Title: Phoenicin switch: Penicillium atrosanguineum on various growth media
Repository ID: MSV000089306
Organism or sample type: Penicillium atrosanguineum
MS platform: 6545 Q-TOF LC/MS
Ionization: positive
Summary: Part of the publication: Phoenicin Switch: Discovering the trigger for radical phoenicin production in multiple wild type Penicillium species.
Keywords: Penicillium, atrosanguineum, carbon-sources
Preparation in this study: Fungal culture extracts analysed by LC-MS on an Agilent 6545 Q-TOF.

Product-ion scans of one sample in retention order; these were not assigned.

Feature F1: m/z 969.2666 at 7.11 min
[211.048,20] [241.099,5] [263.078,6] [423.142,9] [433.127,29] [434.134,21] [451.137,100] [478.123,10] [495.125,22] [496.133,8]

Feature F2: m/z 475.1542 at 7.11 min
[156.081,4] [197.108,100] [213.065,3] [213.102,51] [225.102,12] [241.097,11] [270.100,22] [413.161,8] [415.140,7] [458.157,6]

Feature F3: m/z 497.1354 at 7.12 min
[211.048,100] [268.044,16] [281.053,25] [292.081,31] [309.084,48] [435.143,39] [437.123,23] [453.155,20] [482.113,13] [497.141,16]

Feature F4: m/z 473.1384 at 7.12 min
[174.055,65] [195.091,38] [199.049,55] [227.117,37] [238.097,100] [257.092,28] [285.122,40] [411.145,77] [455.186,26] [456.142,28]

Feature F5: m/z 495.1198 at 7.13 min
[211.048,18] [263.078,7] [307.066,4] [423.141,3] [433.125,21] [434.132,5] [451.138,88] [477.119,8] [478.123,8] [495.127,100]

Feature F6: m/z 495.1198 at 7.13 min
[211.048,45] [213.102,21] [241.097,9] [263.079,17] [367.092,34] [409.127,9] [423.136,12] [433.126,51] [434.132,65] [451.137,100]

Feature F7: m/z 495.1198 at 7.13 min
[129.076,18] [130.067,12] [144.080,22] [156.077,10] [172.076,16] [185.107,100] [213.101,40] [217.072,11] [241.096,25] [335.210,14]

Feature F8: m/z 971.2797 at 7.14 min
[495.124,5] [496.132,19] [497.143,100] [498.147,4]

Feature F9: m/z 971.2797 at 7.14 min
[211.048,62] [292.082,18] [309.083,39] [435.140,57] [437.122,21] [452.140,13] [453.151,28] [479.133,16] [496.134,18] [497.142,100]

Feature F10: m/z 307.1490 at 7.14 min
[85.064,2] [175.040,14] [187.037,3] [189.052,5] [191.034,1] [261.148,2] [271.132,15] [289.062,1] [289.144,100] [290.150,1]

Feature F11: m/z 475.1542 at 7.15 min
[197.107,34] [213.102,11] [225.101,17] [241.097,5] [270.098,7] [413.160,100] [415.140,6] [457.149,11] [458.158,62] [475.160,27]

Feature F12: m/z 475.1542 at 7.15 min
[156.080,4] [197.107,100] [213.102,48] [225.101,10] [241.097,10] [270.099,23] [287.101,3] [413.159,10] [415.139,7] [458.156,8]

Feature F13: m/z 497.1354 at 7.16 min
[211.047,100] [268.045,8] [281.051,12] [292.082,21] [309.084,39] [435.142,24] [437.119,19] [453.150,21] [482.114,10] [497.141,16]

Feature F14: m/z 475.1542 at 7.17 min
[156.081,5] [189.065,3] [197.108,100] [213.102,54] [225.102,12] [241.096,12] [270.099,21] [413.160,9] [415.140,6] [458.159,6]

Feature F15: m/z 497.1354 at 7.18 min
[70.065,7] [211.047,100] [281.054,21] [292.081,21] [309.085,39] [435.140,42] [437.121,11] [453.152,11] [454.153,7] [497.142,19]

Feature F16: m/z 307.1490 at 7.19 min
[55.054,3] [95.087,2] [175.038,14] [187.040,4] [189.055,2] [201.052,3] [215.071,3] [271.133,13] [289.143,100] [290.145,2]

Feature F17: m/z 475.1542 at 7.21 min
[197.108,38] [213.103,11] [225.103,19] [241.096,11] [270.097,8] [287.099,8] [413.160,100] [457.150,16] [458.159,51] [475.160,24]

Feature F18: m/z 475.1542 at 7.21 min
[156.081,5] [186.221,6] [197.107,100] [213.103,40] [225.103,14] [241.096,5] [270.100,21] [413.159,8] [415.142,6] [458.159,5]

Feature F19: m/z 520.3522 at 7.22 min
[184.073,4] [228.107,3] [287.103,2] [314.095,3] [417.296,32] [424.149,2] [433.292,100] [434.295,6] [462.295,3] [473.172,2]

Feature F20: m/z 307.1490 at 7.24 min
[55.055,2] [83.084,2] [175.039,14] [187.041,6] [189.056,4] [201.054,3] [215.067,2] [271.133,13] [289.143,100] [290.147,3]

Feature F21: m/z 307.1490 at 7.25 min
[55.017,1] [175.040,11] [187.039,3] [189.055,4] [191.033,5] [215.070,1] [261.148,2] [271.133,11] [289.143,100] [290.145,3]

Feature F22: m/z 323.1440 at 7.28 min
[181.049,5] [186.220,15] [193.044,13] [205.046,8] [269.117,19] [279.159,20] [287.126,86] [305.139,75] [323.149,100]

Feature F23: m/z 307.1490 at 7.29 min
[121.065,2] [163.038,2] [175.040,14] [176.043,2] [187.040,7] [189.055,4] [193.050,2] [201.054,2] [271.133,11] [289.144,100]

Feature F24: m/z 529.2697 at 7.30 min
[107.084,38] [217.128,4] [251.170,25] [320.091,17] [331.161,19] [334.168,19] [410.216,15] [458.196,10] [529.275,100]

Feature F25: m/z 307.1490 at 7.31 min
[55.054,2] [57.070,2] [109.100,2] [175.039,14] [187.039,5] [189.055,6] [201.054,2] [271.133,14] [289.143,100] [307.151,2]

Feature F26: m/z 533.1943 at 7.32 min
[173.070,20] [197.107,25] [225.103,15] [233.088,19] [239.119,15] [397.165,37] [471.200,92] [515.192,26] [516.198,100] [517.192,18]

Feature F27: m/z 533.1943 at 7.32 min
[197.107,100] [211.121,20] [213.104,21] [225.104,26] [227.115,40] [233.092,17] [270.099,19] [284.114,22] [471.203,22] [516.197,36]

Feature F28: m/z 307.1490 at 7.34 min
[55.055,2] [163.037,2] [175.039,11] [187.038,4] [189.056,2] [203.068,2] [205.049,2] [271.132,12] [289.144,100] [290.145,3]

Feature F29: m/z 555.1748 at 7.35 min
[209.046,16] [225.104,11] [269.089,100] [275.165,25] [309.085,18] [339.095,25] [493.182,56] [511.192,18] [537.166,26] [555.180,29]

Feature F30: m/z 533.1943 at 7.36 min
[197.107,59] [225.103,30] [241.096,13] [247.108,20] [287.106,19] [397.166,46] [471.200,100] [493.120,8] [515.189,20] [516.198,88]

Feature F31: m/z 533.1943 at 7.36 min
[197.070,14] [197.106,100] [211.121,16] [213.102,40] [225.100,19] [247.110,47] [270.098,32] [287.104,20] [397.163,24] [516.199,19]

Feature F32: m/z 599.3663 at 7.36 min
[41.000,8] [67.053,8] [111.095,13] [209.115,31] [227.125,66] [301.173,9] [319.195,8] [351.250,8] [395.240,100] [413.250,66]

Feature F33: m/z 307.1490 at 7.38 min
[55.054,4] [175.038,14] [187.037,8] [189.055,2] [191.034,2] [201.054,3] [215.069,3] [261.146,4] [271.132,14] [289.143,100]

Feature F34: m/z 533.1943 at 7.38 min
[197.107,20] [225.099,36] [241.095,10] [247.107,17] [283.111,10] [397.164,20] [471.202,50] [515.189,25] [516.202,67] [533.200,100]

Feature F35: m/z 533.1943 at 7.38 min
[197.074,17] [197.107,100] [211.118,18] [213.101,52] [241.099,19] [270.094,24] [287.103,21] [397.166,32] [516.202,33] [533.199,17]

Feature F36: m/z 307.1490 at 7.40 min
[55.054,3] [57.071,2] [175.038,15] [187.038,5] [189.054,4] [191.033,3] [201.054,3] [261.147,2] [271.131,13] [289.143,100]

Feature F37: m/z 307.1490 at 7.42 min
[109.103,1] [147.044,1] [175.039,11] [187.041,3] [189.055,3] [191.032,2] [201.054,2] [261.144,2] [271.133,11] [289.143,100]

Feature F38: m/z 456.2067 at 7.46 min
[119.084,8] [149.042,6] [158.082,6] [175.145,10] [185.094,7] [245.137,11] [256.094,100] [257.098,5] [307.207,8] [456.211,49]

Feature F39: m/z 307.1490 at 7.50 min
[55.053,3] [69.069,2] [175.039,12] [187.039,6] [189.054,4] [201.056,2] [219.067,1] [271.133,14] [289.143,100] [290.146,2]

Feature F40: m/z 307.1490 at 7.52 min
[69.069,3] [175.038,14] [187.038,4] [189.057,2] [193.049,3] [201.054,3] [261.148,2] [271.133,13] [289.143,100] [290.146,2]

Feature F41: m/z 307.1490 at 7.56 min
[81.070,2] [95.084,3] [175.039,17] [187.037,4] [189.052,2] [201.054,3] [261.148,2] [271.132,12] [289.143,100] [290.146,3]

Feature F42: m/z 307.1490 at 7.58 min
[93.069,2] [107.050,2] [175.039,15] [187.037,5] [189.053,5] [191.037,3] [201.054,1] [261.147,2] [271.132,14] [289.144,100]

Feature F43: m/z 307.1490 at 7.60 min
[68.997,2] [175.039,13] [187.038,4] [189.055,2] [193.049,2] [201.055,3] [247.133,3] [261.146,4] [271.133,12] [289.143,100]

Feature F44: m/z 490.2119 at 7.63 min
[57.071,5] [111.040,5] [168.064,9] [241.069,13] [242.078,100] [254.075,12] [271.131,21] [362.138,10] [378.128,9]

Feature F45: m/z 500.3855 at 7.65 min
[68.055,16] [194.078,16] [223.149,21] [236.148,100] [248.968,13] [284.124,14] [359.084,14] [377.094,19] [456.213,15] [482.382,47]

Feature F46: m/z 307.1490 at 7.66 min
[125.094,2] [175.038,19] [187.038,8] [189.051,4] [191.033,2] [201.054,4] [207.062,2] [261.148,3] [271.133,13] [289.143,100]

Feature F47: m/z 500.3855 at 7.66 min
[111.080,3] [190.088,5] [223.148,4] [236.147,9] [261.154,1] [378.208,3] [418.118,11] [456.218,11] [482.379,2] [500.393,100]

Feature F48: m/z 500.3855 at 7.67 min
[236.147,50] [256.091,20] [313.075,12] [320.191,11] [331.086,7] [337.125,12] [359.079,12] [377.094,9] [482.385,26] [500.391,100]

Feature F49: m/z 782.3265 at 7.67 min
[185.106,2] [213.098,1] [307.152,5] [440.170,100] [441.169,4] [441.760,1] [458.181,34] [746.312,1] [764.328,6] [765.344,1]

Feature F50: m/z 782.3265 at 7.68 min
[58.065,1] [185.107,11] [213.102,100] [214.104,3] [228.076,42] [240.077,5] [289.142,49] [307.154,26] [422.162,3] [440.170,28]

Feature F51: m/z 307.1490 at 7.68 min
[175.038,14] [187.038,9] [189.056,3] [191.036,2] [201.054,2] [215.067,2] [261.144,2] [271.133,11] [289.144,100] [290.145,3]

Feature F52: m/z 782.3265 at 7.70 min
[307.151,5] [440.172,100] [441.174,4] [458.182,27] [459.188,1] [764.327,5]

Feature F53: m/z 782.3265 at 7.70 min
[185.107,11] [213.102,100] [228.077,35] [240.077,2] [271.134,2] [289.143,51] [290.146,2] [307.154,30] [440.172,28] [441.179,1]

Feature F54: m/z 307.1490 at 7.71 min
[55.055,3] [174.031,2] [175.039,15] [187.038,7] [189.054,5] [201.055,3] [205.052,2] [261.149,6] [271.132,19] [289.144,100]

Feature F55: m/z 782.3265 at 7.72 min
[307.154,4] [440.171,100] [441.175,5] [458.182,27] [764.330,8] [782.338,44]

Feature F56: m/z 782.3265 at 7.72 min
[185.108,15] [213.072,2] [213.102,100] [228.075,45] [240.076,2] [289.143,54] [290.148,2] [307.153,33] [422.154,3] [440.170,35]

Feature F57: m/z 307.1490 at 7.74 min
[55.055,3] [69.068,2] [173.022,2] [175.039,12] [187.037,4] [189.055,4] [205.087,1] [261.143,2] [271.132,10] [289.143,100]

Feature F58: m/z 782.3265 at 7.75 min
[228.075,2] [307.153,13] [422.158,1] [440.170,100] [441.171,2] [458.182,20] [458.213,1] [746.319,2] [764.329,5] [782.338,47]

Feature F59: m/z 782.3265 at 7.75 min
[185.108,19] [213.102,100] [214.103,4] [228.077,52] [240.076,4] [289.143,57] [307.153,43] [440.171,35] [441.171,3] [498.230,3]

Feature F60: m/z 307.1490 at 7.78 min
[43.054,2] [175.039,15] [187.038,2] [189.054,5] [191.035,2] [201.054,4] [215.070,2] [261.147,2] [271.133,11] [289.143,100]

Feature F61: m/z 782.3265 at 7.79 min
[185.108,5] [271.133,4] [307.153,9] [440.120,4] [440.172,100] [441.169,6] [458.181,41] [674.974,6] [764.330,13] [782.334,39]

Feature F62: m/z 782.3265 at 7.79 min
[81.070,4] [185.106,11] [213.103,100] [214.105,4] [228.077,23] [289.141,43] [307.153,25] [435.059,3] [440.170,12] [454.146,3]

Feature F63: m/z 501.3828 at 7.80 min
[58.065,10] [84.961,16] [121.083,7] [126.066,10] [135.077,9] [194.128,16] [197.068,15] [277.198,7] [483.377,16] [501.388,100]

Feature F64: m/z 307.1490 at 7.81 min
[55.055,1] [163.004,2] [175.038,12] [187.039,5] [189.055,4] [193.049,2] [201.054,2] [271.133,11] [289.143,100] [290.145,2]

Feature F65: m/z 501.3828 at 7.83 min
[84.962,100] [128.069,21] [139.026,91] [198.133,11] [202.999,26] [223.100,73] [289.150,47] [317.173,87]

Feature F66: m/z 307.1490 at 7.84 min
[103.053,2] [175.038,17] [187.041,4] [201.054,4] [215.069,2] [221.149,2] [261.147,2] [271.133,15] [289.143,100] [290.146,2]

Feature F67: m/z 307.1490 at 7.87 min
[175.038,13] [187.039,3] [189.056,2] [201.051,2] [205.048,3] [215.070,1] [261.148,2] [271.130,16] [289.143,100] [290.144,2]

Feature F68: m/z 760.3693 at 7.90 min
[83.086,21] [85.099,17] [184.075,9] [223.107,9] [256.094,42] [267.096,11] [456.213,26] [500.201,100] [500.263,13] [742.379,12]

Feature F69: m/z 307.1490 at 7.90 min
[43.054,1] [163.040,1] [175.040,13] [177.015,1] [187.038,6] [189.051,2] [193.049,1] [201.054,2] [271.133,12] [289.143,100]

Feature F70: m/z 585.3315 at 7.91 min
[186.221,20] [202.074,4] [279.193,8] [301.144,48] [319.155,18] [337.157,8] [549.312,23] [564.186,10] [567.328,100] [582.935,5]

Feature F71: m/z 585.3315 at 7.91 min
[75.056,2] [107.085,2] [186.215,2] [203.033,3] [213.056,4] [301.143,100] [319.152,22] [540.309,4] [549.320,9] [567.332,18]

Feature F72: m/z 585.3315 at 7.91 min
[55.053,8] [177.019,5] [186.221,7] [187.038,9] [189.055,5] [201.053,7] [203.034,51] [217.051,19] [273.147,7] [301.142,100]

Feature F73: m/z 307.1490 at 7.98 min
[163.039,2] [175.040,16] [187.038,3] [189.055,6] [191.033,2] [201.053,2] [215.071,2] [261.144,2] [271.133,18] [289.143,100]

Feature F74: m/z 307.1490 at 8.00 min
[55.054,2] [175.039,15] [187.038,5] [189.052,3] [201.053,4] [215.071,2] [261.148,4] [271.133,13] [289.143,100] [290.146,3]

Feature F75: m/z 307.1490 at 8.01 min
[55.053,2] [81.070,2] [175.038,14] [187.037,8] [189.054,3] [201.053,3] [247.132,1] [261.143,3] [271.133,15] [289.143,100]

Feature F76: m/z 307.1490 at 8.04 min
[57.008,2] [175.039,14] [187.037,6] [190.026,2] [201.054,6] [203.069,2] [261.150,3] [271.131,18] [289.143,100] [290.150,2]

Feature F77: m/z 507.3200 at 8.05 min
[53.000,40] [68.021,62] [120.081,43] [123.115,39] [156.077,30] [171.062,59] [243.118,76] [360.129,44] [377.960,39] [421.222,100]

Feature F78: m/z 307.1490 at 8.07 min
[85.102,2] [175.039,21] [187.038,6] [189.055,4] [191.033,2] [193.049,2] [201.052,3] [261.146,2] [271.133,21] [289.142,100]

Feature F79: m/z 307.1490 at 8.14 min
[155.082,1] [175.039,16] [187.040,5] [193.049,1] [201.057,2] [229.085,2] [261.148,3] [271.133,12] [289.143,100] [290.148,1]

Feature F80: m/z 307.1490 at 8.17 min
[163.041,2] [175.038,13] [187.039,7] [193.046,2] [201.054,2] [261.148,2] [271.132,17] [272.130,2] [289.144,100] [290.144,3]

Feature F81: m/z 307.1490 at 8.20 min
[83.086,2] [175.038,12] [187.037,6] [189.054,4] [201.053,2] [215.067,2] [261.148,3] [271.133,10] [289.143,100] [290.145,4]

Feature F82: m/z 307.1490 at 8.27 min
[79.053,1] [163.035,2] [175.039,15] [187.037,4] [189.055,3] [191.033,5] [205.049,2] [261.152,3] [271.133,17] [289.144,100]

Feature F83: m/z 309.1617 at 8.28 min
[107.084,21] [107.106,3] [176.038,25] [177.046,32] [289.145,30] [291.148,100]

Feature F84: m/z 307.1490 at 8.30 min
[97.100,2] [175.040,13] [187.039,5] [189.055,3] [191.033,4] [201.054,4] [261.148,3] [271.132,14] [289.143,100] [290.142,2]

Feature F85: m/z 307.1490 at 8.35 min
[98.972,2] [175.038,15] [187.040,4] [189.057,2] [191.033,4] [201.053,2] [205.048,3] [271.133,14] [289.143,100] [290.144,3]

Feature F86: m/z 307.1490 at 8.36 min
[55.055,3] [163.040,2] [175.039,17] [187.039,4] [189.055,5] [193.047,2] [201.056,2] [261.148,2] [271.132,15] [289.143,100]

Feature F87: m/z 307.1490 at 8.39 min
[174.031,1] [175.039,18] [187.037,5] [189.054,3] [191.034,1] [201.058,2] [216.070,1] [271.133,12] [289.143,100] [290.144,2]

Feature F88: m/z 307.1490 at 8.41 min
[69.068,3] [175.039,13] [187.037,6] [189.056,3] [191.032,1] [201.054,5] [215.070,1] [261.147,1] [271.133,12] [289.143,100]

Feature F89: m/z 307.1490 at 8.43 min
[163.040,2] [175.039,20] [187.039,4] [189.055,6] [193.049,3] [215.071,4] [261.148,4] [271.132,18] [289.143,100] [307.153,2]

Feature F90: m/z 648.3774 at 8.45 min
[230.073,34] [249.185,17] [277.179,94] [282.112,23] [366.207,27] [372.213,43] [384.212,100] [400.213,76] [520.168,7] [606.178,20]

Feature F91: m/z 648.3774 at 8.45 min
[137.060,72] [138.090,12] [163.075,14] [242.078,24] [254.079,16] [277.178,40] [309.186,14] [354.202,23] [366.206,40] [372.217,100]

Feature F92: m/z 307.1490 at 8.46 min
[175.039,18] [187.038,5] [189.055,3] [191.033,2] [201.053,2] [203.034,2] [271.133,19] [289.095,2] [289.143,100] [290.144,4]

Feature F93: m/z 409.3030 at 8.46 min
[71.050,6] [186.221,100] [187.225,17] [213.127,21] [253.158,7] [267.173,32] [309.222,6] [317.124,6] [321.223,8] [391.299,11]

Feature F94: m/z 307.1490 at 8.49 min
[55.053,2] [121.099,2] [175.039,11] [187.039,4] [189.055,3] [191.032,3] [201.053,2] [261.148,2] [271.132,16] [289.143,100]

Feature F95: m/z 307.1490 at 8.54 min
[149.063,2] [175.038,17] [187.040,7] [189.055,1] [201.054,4] [203.068,3] [215.070,1] [271.133,15] [289.143,100] [290.146,3]

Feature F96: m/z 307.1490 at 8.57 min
[43.054,2] [108.052,2] [175.039,16] [187.040,5] [189.055,3] [193.049,2] [201.053,3] [203.068,2] [271.133,13] [289.143,100]

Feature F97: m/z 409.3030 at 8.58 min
[69.068,6] [147.115,5] [185.131,5] [186.221,70] [187.225,7] [265.154,6] [267.175,29] [268.182,32] [391.300,7] [409.309,100]

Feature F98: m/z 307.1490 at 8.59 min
[69.071,3] [175.039,12] [187.037,2] [189.052,3] [189.065,2] [191.033,3] [261.147,4] [271.133,13] [289.144,100] [290.144,2]

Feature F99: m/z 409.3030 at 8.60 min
[83.086,5] [109.100,7] [159.118,5] [186.221,100] [207.121,5] [213.130,6] [249.164,4] [267.175,31] [268.182,19] [391.299,7]

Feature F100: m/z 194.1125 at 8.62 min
[58.066,3] [153.132,20] [164.054,7] [194.114,100]

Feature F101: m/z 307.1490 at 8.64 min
[175.039,18] [187.040,4] [189.056,2] [191.032,3] [201.054,4] [207.067,2] [229.088,3] [261.148,3] [271.133,11] [289.143,100]

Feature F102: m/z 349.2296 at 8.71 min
[69.068,2] [181.050,2] [195.101,7] [209.112,3] [235.130,37] [249.148,8] [275.125,2] [287.191,2] [331.188,9] [349.234,100]

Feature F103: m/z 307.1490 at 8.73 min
[69.070,2] [175.039,12] [187.038,5] [189.055,2] [191.034,2] [201.054,3] [261.148,4] [271.133,18] [289.142,100] [290.144,2]

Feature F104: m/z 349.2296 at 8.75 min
[160.087,6] [181.049,6] [195.100,16] [209.111,6] [223.132,7] [235.130,100] [249.147,21] [251.125,7] [292.156,7] [331.183,24]

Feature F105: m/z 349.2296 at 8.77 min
[165.087,3] [195.097,8] [209.116,5] [231.138,4] [235.129,48] [249.146,6] [275.129,3] [287.196,4] [331.190,16] [349.234,100]

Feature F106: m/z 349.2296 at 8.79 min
[165.089,5] [195.100,5] [233.113,7] [235.129,46] [249.144,9] [275.125,6] [275.164,5] [303.156,6] [331.187,14] [349.233,100]

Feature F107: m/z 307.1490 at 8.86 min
[69.068,1] [107.085,3] [149.055,2] [175.039,18] [187.037,4] [189.055,3] [191.032,3] [229.082,2] [271.132,21] [289.143,100]

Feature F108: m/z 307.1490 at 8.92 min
[55.053,2] [175.039,10] [187.039,4] [189.055,3] [193.049,2] [201.053,4] [203.068,2] [261.148,2] [271.133,14] [289.143,100]

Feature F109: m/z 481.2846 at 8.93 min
[87.042,16] [103.985,19] [174.067,15] [212.091,3] [341.103,8] [353.685,5] [355.221,100] [356.223,30]

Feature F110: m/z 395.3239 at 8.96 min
[95.084,7] [191.179,12] [229.158,59] [255.173,6] [269.190,100] [270.193,8] [271.205,8] [299.237,5] [313.166,5] [325.251,18]

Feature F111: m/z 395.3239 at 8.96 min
[69.068,5] [109.100,8] [119.085,9] [123.115,5] [191.180,5] [211.149,5] [229.158,25] [255.173,6] [269.190,100] [297.222,5]

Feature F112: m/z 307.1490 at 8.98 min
[55.054,3] [81.069,1] [175.039,10] [187.040,4] [189.055,4] [191.031,2] [201.053,2] [215.069,1] [271.133,12] [289.143,100]

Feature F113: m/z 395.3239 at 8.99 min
[55.053,6] [69.069,8] [95.087,10] [97.100,7] [119.087,9] [191.178,12] [229.159,50] [269.190,100] [271.201,12] [325.251,8]

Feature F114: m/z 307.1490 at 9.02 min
[69.069,1] [128.061,1] [175.037,13] [187.040,7] [189.055,4] [191.073,2] [201.052,3] [261.148,3] [271.133,11] [289.143,100]

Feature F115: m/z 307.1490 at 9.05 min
[175.038,16] [187.038,5] [189.055,4] [191.071,3] [201.056,3] [203.070,2] [215.069,3] [271.133,10] [289.143,100] [290.147,3]

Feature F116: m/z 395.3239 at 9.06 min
[69.071,8] [123.118,8] [171.116,10] [203.142,9] [229.159,61] [231.175,8] [269.189,26] [325.250,7] [377.322,11] [395.330,100]

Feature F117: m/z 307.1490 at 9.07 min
[55.054,3] [69.069,2] [77.039,2] [175.039,11] [187.039,7] [189.053,4] [203.069,3] [261.148,2] [271.133,13] [289.143,100]

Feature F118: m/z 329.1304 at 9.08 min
[76.026,13] [81.068,21] [82.019,3] [109.100,51] [125.098,12] [155.106,28] [257.208,11] [287.226,8] [311.126,100] [311.706,7]
